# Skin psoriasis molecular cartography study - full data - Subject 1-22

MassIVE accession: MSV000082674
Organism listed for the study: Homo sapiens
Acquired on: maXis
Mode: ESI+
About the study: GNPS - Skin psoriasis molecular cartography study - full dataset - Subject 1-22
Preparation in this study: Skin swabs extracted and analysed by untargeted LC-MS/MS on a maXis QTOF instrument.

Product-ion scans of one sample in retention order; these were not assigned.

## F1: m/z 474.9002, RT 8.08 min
# 30-100%
98.1203 217.1829 300.3243 313.3275 455.4475 474.9068
# 5-30%
144.1021 313.3705 457.4778 463.4019

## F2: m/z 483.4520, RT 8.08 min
# 30-100%
483.4507
# 5-30%
97.1193 125.1173 157.1533 171.1323 189.1461 227.1657 227.2175 481.4426 481.4550

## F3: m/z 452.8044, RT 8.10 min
# 30-100%
95.0867 174.1579 188.1027 210.1117 314.1921 322.3133 329.6930 385.3029 441.7990 452.7991

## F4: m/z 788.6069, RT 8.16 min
# 30-100%
133.0870 157.0811 159.1234 177.1058 178.1232 184.0754 225.2495 785.4800 788.6112
# 5-30%
168.1115

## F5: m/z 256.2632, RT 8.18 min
# 30-100%
256.2633
# 5-30%
84.0807 88.0735 102.0005 125.1367 132.9839 154.1647 173.9925 232.7884 251.9451

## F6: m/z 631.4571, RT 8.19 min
# 30-100%
114.0797 161.1308 199.1161 239.1862 397.3555 414.0560 425.3463 426.3445 427.3607 629.4359

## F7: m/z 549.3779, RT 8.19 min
# 30-100%
166.0865 177.1329 240.9727 315.0874 468.4462 515.4442 539.5455 546.4338 547.4380 549.3776

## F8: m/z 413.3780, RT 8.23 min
# 30-100%
150.1383 154.0956 213.1595 217.1866 233.1949 233.2253 253.2530 309.2498 395.3724 406.2333

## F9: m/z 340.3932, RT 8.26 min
# 30-100%
340.3937
# 5-30%
129.0880 191.1795 218.2015 248.1195 271.1385 295.9233 321.3179 323.2951 323.3309

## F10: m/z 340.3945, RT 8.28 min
# 30-100%
340.3963
# 5-30%
98.9958 116.9944 191.1770 196.1121 311.2776 324.3042 338.3543
# 0-5%
107.0817

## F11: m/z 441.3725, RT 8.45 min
# 30-100%
298.2697 441.3768
# 5-30%
95.0478 95.0924 161.1333 181.1285 198.9085 233.1814 422.7169 423.3355

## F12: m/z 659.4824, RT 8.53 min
# 30-100%
133.0830 166.0916 221.1568 251.0466 347.2426 395.3686 421.2346 650.9666 651.9649 659.4764
